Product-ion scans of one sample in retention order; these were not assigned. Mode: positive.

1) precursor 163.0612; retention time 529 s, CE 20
mass: 120.0808, 103.0544
I: 100.0, 31.7

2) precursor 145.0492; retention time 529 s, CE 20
mass: 144.1024
I: 100.0

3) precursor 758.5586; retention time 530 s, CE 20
mass: 184.0733, 185.0757, 756.5518
I: 100.0, 5.3, 3.8

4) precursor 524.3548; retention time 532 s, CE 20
mass: 184.0732, 104.1073, 522.3546, 506.3571, 105.1101
I: 100.0, 84.7, 64.3, 8.8, 8.2

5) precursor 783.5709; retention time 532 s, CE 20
mass: 184.0730, 783.5734, 185.0757
I: 100.0, 19.2, 5.3

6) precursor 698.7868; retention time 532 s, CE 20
mass: 184.0732
I: 100.0

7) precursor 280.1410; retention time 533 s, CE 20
mass: 118.0874, 114.0916, 72.0801
I: 100.0, 69.4, 64.2

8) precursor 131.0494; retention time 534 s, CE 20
mass: 103.0544
I: 100.0

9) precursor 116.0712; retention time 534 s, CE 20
mass: 70.0650
I: 100.0

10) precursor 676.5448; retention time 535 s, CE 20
mass: 184.0723, 676.5494
I: 100.0, 19.2

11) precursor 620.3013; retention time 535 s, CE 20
mass: 166.0851
I: 100.0

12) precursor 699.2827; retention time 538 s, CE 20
mass: 184.0732, 177.0869
I: 100.0, 3.5

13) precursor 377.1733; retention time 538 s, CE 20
mass: 212.0945, 213.0999, 264.2688, 116.0708
I: 100.0, 9.2, 6.2, 5.1

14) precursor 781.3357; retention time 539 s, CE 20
mass: 184.0729, 116.0715, 166.0865, 185.0759, 699.2959
I: 100.0, 11.5, 9.8, 6.6, 6.1

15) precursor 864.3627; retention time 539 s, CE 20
mass: 166.0867, 781.3241, 698.7863
I: 100.0, 31.6, 28.4

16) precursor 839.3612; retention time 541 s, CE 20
mass: 116.0708, 166.0856, 117.0753
I: 100.0, 6.4, 4.1

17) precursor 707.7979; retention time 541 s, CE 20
mass: 184.0730, 698.7894, 705.5818, 699.2916, 120.0809, 704.5786, 177.0864, 185.0766, 699.7875
I: 100.0, 63.9, 46.8, 43.1, 31.0, 28.7, 28.4, 28.1, 17.5

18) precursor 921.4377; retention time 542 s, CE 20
mass: 921.4333
I: 100.0

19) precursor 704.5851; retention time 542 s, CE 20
mass: 184.0732, 704.5806, 698.7861, 185.0763, 699.2911, 702.5679, 701.5624, 177.0876, 496.3428
I: 100.0, 25.5, 7.3, 5.4, 5.4, 5.0, 4.8, 2.4, 2.1

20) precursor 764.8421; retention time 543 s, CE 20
mass: 116.0712, 762.5893, 184.0731, 761.5853, 117.0747
I: 100.0, 18.8, 18.2, 11.7, 9.4

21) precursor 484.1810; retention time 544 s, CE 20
mass: 116.0709, 482.3627
I: 100.0, 11.4

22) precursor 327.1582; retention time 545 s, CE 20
mass: 212.0945, 213.0980, 214.0909, 116.0709
I: 100.0, 10.0, 4.2, 2.1

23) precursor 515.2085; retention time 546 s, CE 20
mass: 400.1457, 116.0706, 285.0543
I: 100.0, 56.3, 48.1

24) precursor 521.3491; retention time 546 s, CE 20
mass: 184.0731, 104.1075, 521.3455, 116.0711, 506.3628
I: 100.0, 99.3, 24.5, 10.9, 7.5

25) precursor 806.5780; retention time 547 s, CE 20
mass: 184.0728, 806.5667
I: 100.0, 75.2

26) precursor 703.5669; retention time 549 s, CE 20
mass: 184.0734, 703.5754, 698.7892, 701.5623, 699.2906, 177.0869, 185.0758, 120.0815, 699.7947
I: 100.0, 45.1, 12.1, 11.5, 6.1, 5.9, 5.3, 4.0, 2.1

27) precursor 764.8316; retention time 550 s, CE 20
mass: 116.0711, 184.0724, 762.5909, 761.5872, 117.0738
I: 100.0, 15.0, 13.9, 10.9, 5.9

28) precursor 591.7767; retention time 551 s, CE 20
mass: 305.1151
I: 100.0

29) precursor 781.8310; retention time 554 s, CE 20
mass: 184.0726, 150.0585, 698.7877, 166.0852, 185.0753
I: 100.0, 17.3, 4.0, 3.9, 3.6

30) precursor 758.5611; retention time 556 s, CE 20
mass: 758.5715, 184.0732, 185.0768, 150.0585, 756.5580
I: 100.0, 95.7, 5.0, 3.1, 2.9

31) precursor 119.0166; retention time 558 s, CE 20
mass: 103.0547, 77.0061, 71.0691, 70.0654, 105.0454, 73.0285, 91.0548, 74.9902, 72.0810
I: 100.0, 79.4, 61.9, 45.7, 42.6, 36.2, 34.9, 30.2, 28.6

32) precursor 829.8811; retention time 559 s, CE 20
mass: 132.1020, 698.7889, 699.2907, 177.0874, 764.3343, 764.8401, 130.0862, 699.7925, 324.1543, 654.2611
I: 100.0, 71.1, 49.2, 48.7, 29.1, 26.3, 20.4, 17.8, 16.9, 15.4

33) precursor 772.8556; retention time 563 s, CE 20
mass: 184.0729, 132.1014, 698.7886, 177.0863, 699.2863, 699.7913, 770.5957, 150.0570
I: 100.0, 75.1, 61.4, 52.5, 49.0, 32.8, 29.1, 21.0

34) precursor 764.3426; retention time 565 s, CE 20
mass: 761.5884, 184.0733, 762.5938, 132.1027, 185.0767, 698.7900, 699.2875, 177.0869
I: 100.0, 74.5, 46.5, 11.2, 11.0, 9.2, 7.7, 7.4

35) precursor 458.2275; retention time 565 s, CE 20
mass: 132.1024, 86.0970, 456.3283, 133.1050
I: 100.0, 22.7, 11.6, 8.8

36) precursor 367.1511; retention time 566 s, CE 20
mass: 85.0287, 188.0716, 367.1515
I: 100.0, 99.5, 78.7

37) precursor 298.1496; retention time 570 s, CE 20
mass: 118.0865, 72.0808, 119.0900
I: 100.0, 48.6, 4.8

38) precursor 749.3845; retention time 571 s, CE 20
mass: 749.3832, 489.2304, 418.1942, 461.2401, 575.2838, 518.2608
I: 100.0, 5.6, 4.7, 4.5, 2.5, 2.4

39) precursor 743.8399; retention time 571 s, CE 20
mass: 684.8192, 184.0723, 742.2999, 685.3197
I: 100.0, 98.9, 65.0, 62.7

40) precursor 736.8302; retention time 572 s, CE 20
mass: 118.0864, 632.3025, 734.5703, 632.8049, 184.0732, 619.7530
I: 100.0, 36.9, 34.0, 26.5, 21.1, 19.4

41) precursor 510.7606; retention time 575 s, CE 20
mass: 510.7632, 235.1076, 263.1035, 86.0975, 376.1863, 445.2512, 379.7125, 447.2247, 236.1127
I: 100.0, 74.8, 54.9, 36.5, 33.0, 30.7, 19.2, 16.6, 15.4

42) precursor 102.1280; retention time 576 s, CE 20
mass: 102.1282, 74.0975
I: 100.0, 6.5

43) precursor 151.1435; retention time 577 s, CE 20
mass: 76.0763
I: 100.0

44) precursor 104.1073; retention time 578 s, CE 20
mass: 104.1075, 102.1278
I: 100.0, 1.4

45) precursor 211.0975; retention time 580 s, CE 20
mass: 211.0958
I: 100.0

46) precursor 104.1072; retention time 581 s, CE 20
mass: 104.1074
I: 100.0

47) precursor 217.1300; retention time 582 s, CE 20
mass: 217.1290
I: 100.0

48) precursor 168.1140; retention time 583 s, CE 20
mass: 95.0603, 74.0243, 97.0757
I: 100.0, 23.8, 16.7

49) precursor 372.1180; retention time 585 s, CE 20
mass: 192.0551, 282.0862, 192.5554, 183.0493
I: 100.0, 58.0, 34.9, 30.9

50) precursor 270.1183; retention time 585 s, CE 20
mass: 90.0553, 91.0587
I: 100.0, 4.8

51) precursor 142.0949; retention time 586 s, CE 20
mass: 85.0288, 97.0289, 69.0343
I: 100.0, 56.1, 31.2

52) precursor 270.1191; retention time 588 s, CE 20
mass: 90.0551, 91.0586
I: 100.0, 3.5

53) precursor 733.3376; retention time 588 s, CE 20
mass: 184.0730
I: 100.0

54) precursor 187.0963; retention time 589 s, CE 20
mass: 84.0805
I: 100.0

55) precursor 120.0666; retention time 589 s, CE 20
mass: 72.0806
I: 100.0

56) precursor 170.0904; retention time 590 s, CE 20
mass: 124.0866, 70.0650
I: 100.0, 79.4

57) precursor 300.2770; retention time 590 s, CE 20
mass: 212.0943, 118.0872
I: 100.0, 61.3

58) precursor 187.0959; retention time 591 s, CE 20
mass: 84.0813
I: 100.0

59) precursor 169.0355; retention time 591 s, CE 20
mass: 169.0349, 124.0856
I: 100.0, 89.3

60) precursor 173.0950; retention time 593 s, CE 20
mass: 70.0653
I: 100.0

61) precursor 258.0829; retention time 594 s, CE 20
mass: 127.0498, 90.0547
I: 100.0, 84.0

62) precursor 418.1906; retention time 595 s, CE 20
mass: 418.1942, 90.0549
I: 100.0, 35.2

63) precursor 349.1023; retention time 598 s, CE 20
mass: 169.0356, 85.0289, 170.0390
I: 100.0, 5.1, 4.4

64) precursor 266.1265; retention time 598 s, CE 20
mass: 90.0551, 248.1117, 132.0760
I: 100.0, 49.0, 44.7

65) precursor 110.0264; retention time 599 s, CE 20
mass: 95.0605
I: 100.0

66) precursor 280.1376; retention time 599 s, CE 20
mass: 262.1294, 216.1225, 120.0659
I: 100.0, 52.9, 32.7

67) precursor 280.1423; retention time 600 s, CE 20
mass: 262.1278, 244.1179, 216.1237, 72.0809, 120.0662, 85.0287
I: 100.0, 63.0, 56.5, 48.7, 45.9, 34.8

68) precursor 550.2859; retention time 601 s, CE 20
mass: 550.2844, 430.2404
I: 100.0, 57.5

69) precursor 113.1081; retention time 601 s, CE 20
mass: 113.1079, 70.0656
I: 100.0, 58.5

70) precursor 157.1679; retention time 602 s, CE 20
mass: 110.0723
I: 100.0

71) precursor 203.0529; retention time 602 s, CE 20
mass: 85.0285, 101.0085, 203.0524, 119.0192
I: 100.0, 34.3, 26.1, 25.0

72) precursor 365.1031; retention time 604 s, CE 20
mass: 365.1053, 347.0947
I: 100.0, 23.2

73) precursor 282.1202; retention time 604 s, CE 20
mass: 262.1272, 120.0649, 216.1238
I: 100.0, 71.4, 62.9

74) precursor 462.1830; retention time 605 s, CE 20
mass: 120.0656
I: 100.0

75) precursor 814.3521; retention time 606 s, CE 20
mass: 814.3605
I: 100.0

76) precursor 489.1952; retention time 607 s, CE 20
mass: 147.0766
I: 100.0

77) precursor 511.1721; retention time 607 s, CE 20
mass: 365.1034
I: 100.0

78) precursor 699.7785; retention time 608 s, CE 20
mass: 184.0724
I: 100.0

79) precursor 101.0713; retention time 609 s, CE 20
mass: 84.0445
I: 100.0

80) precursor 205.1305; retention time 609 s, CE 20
mass: 85.0289
I: 100.0

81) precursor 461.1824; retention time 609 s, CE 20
mass: 315.1152, 169.0572
I: 100.0, 37.7

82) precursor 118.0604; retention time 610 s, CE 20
mass: 74.0605
I: 100.0

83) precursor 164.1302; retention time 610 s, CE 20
mass: 162.1125, 103.0392
I: 100.0, 48.0

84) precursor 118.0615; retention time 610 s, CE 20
mass: 74.0605
I: 100.0

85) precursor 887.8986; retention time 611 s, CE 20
mass: 147.0765, 293.1449
I: 100.0, 38.7

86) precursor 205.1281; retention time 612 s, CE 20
mass: 85.0290
I: 100.0

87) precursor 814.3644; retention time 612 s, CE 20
mass: 814.3625, 184.0723
I: 100.0, 52.8

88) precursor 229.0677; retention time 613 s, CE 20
mass: 70.0653
I: 100.0

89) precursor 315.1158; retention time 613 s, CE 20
mass: 169.0582, 151.0482, 152.0310
I: 100.0, 24.9, 21.4

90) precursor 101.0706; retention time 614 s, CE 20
mass: 84.0448
I: 100.0

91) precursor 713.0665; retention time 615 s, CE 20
mass: 338.0505, 340.0477, 446.0558, 499.0585, 501.0545, 393.0511, 177.0443, 444.0588, 179.0408, 391.0540
I: 100.0, 78.0, 60.8, 56.9, 38.9, 38.8, 38.3, 37.4, 35.4, 33.7

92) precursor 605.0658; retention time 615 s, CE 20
mass: 338.0497
I: 100.0

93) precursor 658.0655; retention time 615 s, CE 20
mass: 338.0509, 656.2021, 340.0450
I: 100.0, 69.1, 68.0

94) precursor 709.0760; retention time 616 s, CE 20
mass: 338.0502, 336.0533, 444.0570, 391.0540, 177.0435, 497.0609, 340.0473, 446.0552, 499.0583, 179.0409
I: 100.0, 67.6, 50.3, 41.6, 40.7, 40.5, 38.3, 35.5, 34.7, 25.6

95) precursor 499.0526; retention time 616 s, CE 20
mass: 179.0386, 177.0452
I: 100.0, 99.0

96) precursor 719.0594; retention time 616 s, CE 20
mass: 340.0471, 342.0443, 448.0512, 503.0525, 344.0409, 395.0497, 450.0497, 179.0405, 338.0504, 501.0560
I: 100.0, 98.2, 42.5, 41.6, 35.9, 35.9, 34.5, 29.7, 29.6, 27.3

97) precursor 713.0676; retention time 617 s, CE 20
mass: 338.0507, 179.0405, 177.0437, 340.0475, 499.0582, 446.0547, 393.0508, 444.0573, 391.0540, 501.0545
I: 100.0, 99.2, 88.3, 81.1, 62.5, 59.7, 50.2, 44.6, 40.8, 39.3

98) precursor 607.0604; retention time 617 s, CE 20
mass: 340.0468
I: 100.0

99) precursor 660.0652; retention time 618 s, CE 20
mass: 338.0520, 340.0477
I: 100.0, 83.2

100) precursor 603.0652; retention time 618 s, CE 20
mass: 338.0515
I: 100.0

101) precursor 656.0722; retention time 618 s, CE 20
mass: 338.0504
I: 100.0

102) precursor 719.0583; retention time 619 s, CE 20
mass: 340.0469, 342.0439, 448.0512, 503.0533, 450.0470, 338.0502, 395.0491, 501.0540, 344.0415, 179.0406
I: 100.0, 88.6, 43.5, 36.2, 35.3, 34.7, 34.3, 31.3, 28.2, 25.0

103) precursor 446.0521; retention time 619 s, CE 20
mass: 179.0403, 177.0448
I: 100.0, 75.0

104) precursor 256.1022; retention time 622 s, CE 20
mass: 76.0393, 77.0423
I: 100.0, 2.5

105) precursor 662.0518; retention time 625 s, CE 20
mass: 340.0496
I: 100.0

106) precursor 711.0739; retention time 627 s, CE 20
mass: 338.0508, 340.0482, 336.0535, 499.0581, 444.0576, 391.0545, 177.0440, 446.0552, 497.0612, 179.0410
I: 100.0, 65.5, 51.7, 49.3, 49.0, 47.0, 46.6, 45.3, 41.1, 38.2

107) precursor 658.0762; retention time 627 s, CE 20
mass: 338.0502
I: 100.0

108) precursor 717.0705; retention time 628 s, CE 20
mass: 340.0476, 342.0450, 338.0507, 448.0535, 501.0566, 446.0559, 179.0411, 393.0519, 503.0529, 395.0487
I: 100.0, 60.9, 55.8, 42.5, 40.7, 32.4, 31.9, 31.8, 27.6, 25.4

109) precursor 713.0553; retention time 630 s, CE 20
mass: 338.0499, 340.0472, 446.0541, 499.0578, 393.0502, 444.0570, 179.0410, 177.0432, 391.0540, 501.0549
I: 100.0, 85.5, 46.2, 44.7, 37.1, 36.5, 36.0, 35.9, 31.8, 31.7

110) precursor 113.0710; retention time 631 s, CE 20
mass: 70.0650
I: 100.0

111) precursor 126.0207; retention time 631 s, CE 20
mass: 126.0219
I: 100.0

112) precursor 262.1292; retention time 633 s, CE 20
mass: 133.0618
I: 100.0

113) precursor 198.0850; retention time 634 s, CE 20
mass: 85.0284, 69.0338, 145.0489, 127.0398, 97.0291, 81.0334
I: 100.0, 39.6, 29.3, 19.9, 18.3, 16.3

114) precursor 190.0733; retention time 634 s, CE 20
mass: 84.0448, 130.0502
I: 100.0, 93.1

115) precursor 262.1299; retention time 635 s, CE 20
mass: 262.1288, 133.0616
I: 100.0, 69.4

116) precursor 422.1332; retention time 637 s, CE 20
mass: 143.0319, 258.0953, 302.0861
I: 100.0, 96.8, 50.6

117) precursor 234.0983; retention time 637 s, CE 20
mass: 128.0318
I: 100.0

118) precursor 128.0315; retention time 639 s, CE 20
mass: 84.0446
I: 100.0

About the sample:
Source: Homo sapiens
Instrument: Bruker Impact II QqTOF
Sample: method: HILIC; SeQuant ZIC-pHILIC Column; Bruker Impact II QqTOF; material: serum; clinical group: decompensated NAFLD-related cirrhosis; chromatography: HILIC; SeQuant ZIC-pHILIC Column
Study: Cirrhosis-related metabolomics study
Repository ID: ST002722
